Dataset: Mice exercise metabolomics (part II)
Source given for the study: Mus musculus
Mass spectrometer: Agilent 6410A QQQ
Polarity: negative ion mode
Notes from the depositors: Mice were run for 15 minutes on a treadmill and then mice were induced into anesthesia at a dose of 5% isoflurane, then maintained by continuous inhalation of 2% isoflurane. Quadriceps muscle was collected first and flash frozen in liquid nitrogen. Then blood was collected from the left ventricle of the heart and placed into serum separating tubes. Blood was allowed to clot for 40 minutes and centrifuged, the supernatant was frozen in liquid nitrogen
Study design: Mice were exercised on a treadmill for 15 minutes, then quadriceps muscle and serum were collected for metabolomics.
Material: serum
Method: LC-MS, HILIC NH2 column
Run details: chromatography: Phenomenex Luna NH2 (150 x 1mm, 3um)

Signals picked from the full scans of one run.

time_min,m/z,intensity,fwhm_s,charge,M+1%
31.88,880.023,8.0e2,67,-,-
31.88,199.806,7.8e2,24,-,-
31.90,230.989,1.2e3,57,-,-
31.93,380.980,7.4e2,13,-,-
31.95,129.095,1.1e3,75,-,-
31.95,271.160,8.6e2,10,-,-
31.95,288.071,7.9e2,63,-,-
31.96,341.037,8.4e2,14,-,-
31.98,272.886,1.1e3,40,-,-
32.00,326.030,1.0e3,8,-,-
32.00,286.104,7.8e2,26,-,-
32.01,336.901,1.7e3,52,-,-
32.01,197.812,1.4e3,13,-,-
32.01,196.908,9.8e2,45,-,-
32.01,257.824,8.3e2,57,-,-
32.05,271.087,1.2e3,16,-,-
32.05,195.037,8.2e2,8,-,-
32.06,271.089,1.4e3,47,-,-
32.06,388.134,7.6e2,17,-,-
32.08,250.046,9.0e2,17,-,-
32.08,225.082,8.4e2,13,-,-
32.08,275.110,7.8e2,28,-,-
32.10,330.922,1.8e3,61,-,-
32.10,345.093,1.4e3,42,-,-
32.11,256.239,1.4e3,23,-,-
32.11,330.975,8.6e2,22,-,-
32.13,262.068,9.4e2,71,-,-
32.13,341.034,7.9e2,17,-,-
32.16,234.925,1.6e3,27,-,-
32.18,263.058,2.0e3,115,-,-
32.18,177.044,1.6e3,45,-,-
32.20,292.893,1.1e3,31,-,-
32.20,241.219,1.0e3,55,-,-
32.20,211.065,9.7e2,13,-,-
32.21,341.037,8.8e2,20,-,-
32.21,136.894,8.7e2,28,-,-
32.21,1031.979,8.2e2,68,-,-
32.21,327.015,7.8e2,10,-,-
32.23,248.047,2.2e3,35,-,-
32.23,326.032,1.1e3,28,-,-
32.25,195.813,1.6e3,20,-,-
32.26,250.983,1.1e3,26,-,-
32.26,316.066,9.0e2,60,-,-
32.28,271.090,9.3e2,7,-,-
32.30,174.958,1.3e3,38,-,-
32.30,199.807,8.7e2,34,-,-
32.31,272.883,1.0e3,15,-,-
32.31,235.182,9.4e2,13,-,-
32.35,365.032,7.5e2,17,-,-
32.36,284.269,1.1e3,21,-,-
32.36,744.955,9.8e2,61,-,-
32.36,234.004,9.3e2,10,-,-
32.36,331.100,7.4e2,10,-,-
32.38,274.055,2.0e3,17,-,-
32.40,330.924,1.6e3,8,-,-
32.40,271.086,1.1e3,7,-,-
32.40,330.978,9.0e2,12,-,-
32.40,310.904,8.6e2,7,-,-
32.41,276.050,8.7e2,8,-,-
32.43,329.097,1.3e3,64,-,-
32.43,225.080,9.2e2,13,-,-
32.45,250.049,8.4e2,5,-,-
32.45,289.912,8.2e2,21,-,-
32.46,121.032,1.1e3,12,-,-
32.46,214.917,1.0e3,50,-,-
32.48,263.060,1.8e3,15,-,-
32.48,209.070,1.6e3,31,-,-
32.48,327.021,1.1e3,17,-,-
32.48,230.990,8.3e2,6,-,-
32.48,276.056,8.2e2,7,-,-
32.48,418.077,7.9e2,10,-,-
32.50,255.822,8.7e2,9,-,-
32.51,280.987,7.6e2,16,-,-
32.53,174.963,1.1e3,8,-,-
32.53,292.899,9.0e2,9,-,-
32.55,197.818,1.1e3,6,-,-
32.55,225.090,8.8e2,5,-,-
32.55,694.968,7.7e2,6,-,-
32.55,255.835,7.7e2,5,-,-
32.56,312.919,1.8e3,6,-,-
32.56,339.044,1.6e3,11,-,-
32.56,131.002,8.7e2,5,-,-
32.58,115.086,1.6e3,6,-,-
32.58,233.935,1.6e3,6,-,-
32.58,227.213,1.4e3,6,-,-
32.58,235.193,1.0e3,6,-,-
32.58,136.901,9.3e2,5,-,-
32.58,199.182,9.2e2,5,-,-
32.58,331.112,7.6e2,5,-,-
32.60,134.904,2.0e3,6,-,-
32.60,345.100,1.3e3,6,-,-
32.60,329.104,1.1e3,6,-,-
32.60,287.921,1.1e3,8,-,-
32.60,744.962,8.0e2,11,-,-
32.60,288.077,7.8e2,7,-,-
32.61,194.917,2.0e3,6,-,-
32.61,143.119,1.5e3,5,-,-
32.61,121.040,8.7e2,5,-,-
32.61,280.995,8.4e2,4,-,-
32.61,199.814,8.0e2,6,-,-
32.63,316.072,8.7e2,12,-,-
32.63,195.045,8.1e2,6,-,-
32.66,235.182,1.1e3,10,-,-
32.68,143.109,2.2e3,13,-,-
32.68,271.089,1.1e3,38,-,-
32.68,129.094,8.9e2,15,-,-
32.68,330.084,7.8e2,8,-,-
32.71,209.069,1.4e3,8,-,-
32.71,329.096,1.2e3,15,-,-
32.71,130.994,1.0e3,13,-,-
32.71,694.958,7.5e2,70,-,-
32.73,250.985,1.2e3,44,-,-
32.75,255.826,9.5e2,79,-,-
32.75,250.042,7.6e2,10,-,-
32.75,212.930,7.5e2,5,-,-
32.76,171.140,1.8e3,13,-,-
32.76,197.809,1.3e3,8,-,-
32.76,173.961,1.1e3,9,-,-
32.76,230.990,8.3e2,9,-,-
32.76,331.107,8.0e2,18,-,-
32.78,958.969,1.7e3,17,-,-
32.78,195.813,1.3e3,9,-,-
32.78,257.821,7.8e2,24,-,-
32.80,332.918,9.5e2,11,-,-
32.80,280.988,7.5e2,10,-,-
32.81,211.933,7.7e2,13,-,-
32.83,209.939,1.7e3,20,-,-
32.83,211.070,9.9e2,12,-,-
32.83,241.223,9.3e2,13,-,-
32.83,257.930,8.1e2,12,-,-
32.85,262.071,8.9e2,8,-,-
32.86,330.088,8.2e2,6,-,-
32.86,341.038,7.6e2,17,-,-
32.88,287.913,1.2e3,33,-,-
32.88,173.963,1.0e3,13,-,-
32.88,289.914,9.1e2,75,-,-
32.88,329.100,9.0e2,10,-,-
32.90,330.922,1.6e3,70,-,-
32.91,174.961,1.0e3,6,-,-
32.91,280.988,8.0e2,5,-,-
32.93,275.110,8.7e2,26,-,-
32.93,806.996,7.9e2,14,-,-
32.95,345.094,1.5e3,10,-,-
32.95,262.067,9.4e2,16,-,-
32.95,257.930,8.5e2,10,-,-
32.96,115.079,1.5e3,31,-,-
32.96,225.085,9.5e2,10,-,-
32.96,180.995,9.3e2,15,-,-
32.96,141.020,7.9e2,84,-,-
32.98,256.240,1.5e3,22,-,-
32.98,327.025,9.2e2,5,-,-
32.98,331.102,8.9e2,12,-,-
33.00,253.019,9.1e2,11,-,-
33.00,241.220,8.9e2,19,-,-
33.01,271.157,7.5e2,15,-,-
33.03,227.204,1.5e3,112,-,-
33.05,288.069,1.0e3,14,-,-
33.06,336.902,1.6e3,80,-,-
33.06,173.961,9.7e2,60,-,-
33.08,234.926,1.9e3,37,-,-
33.08,332.918,8.8e2,17,-,-
33.10,274.055,2.0e3,38,-,-
33.10,209.938,1.5e3,14,-,-
33.10,261.130,1.0e3,9,-,-
33.11,365.034,8.0e2,17,-,-
33.13,312.911,2.1e3,77,-,-
33.13,233.927,1.8e3,46,-,-
33.13,211.067,1.0e3,47,-,-
33.13,341.034,8.3e2,26,-,-
33.13,130.994,7.6e2,12,-,-
33.15,225.082,7.9e2,9,-,-
33.18,256.238,1.5e3,11,-,-
33.18,327.021,1.0e3,14,-,-
33.18,330.085,9.6e2,20,-,-
33.20,235.184,1.2e3,25,-,-
33.21,177.044,1.4e3,45,-,-
33.23,280.987,9.2e2,22,-,-
33.23,130.997,8.9e2,11,-,-
33.23,196.910,8.4e2,6,-,-
33.25,292.895,1.1e3,29,-,-
33.26,332.919,9.4e2,62,-,-
33.26,341.038,8.5e2,8,-,-
33.28,330.981,9.3e2,11,-,-
33.33,194.910,2.0e3,85,-,-
33.33,180.993,9.7e2,25,-,-
33.35,257.822,8.5e2,50,-,-
33.35,347.093,8.2e2,12,-,-
33.36,115.079,1.6e3,101,-,-
33.36,121.034,1.1e3,52,-,-
33.36,214.916,8.1e2,12,-,-
33.38,271.087,1.2e3,7,-,-
33.38,331.100,9.5e2,10,-,-
33.38,314.908,9.1e2,47,-,-
33.38,330.085,7.7e2,10,-,-
33.40,310.905,8.4e2,98,-,-
33.41,274.057,2.0e3,8,-,-
33.41,177.046,1.6e3,16,-,-
33.41,262.063,9.6e2,8,-,-
33.41,265.151,9.6e2,18,-,-
33.43,195.041,7.8e2,7,-,-
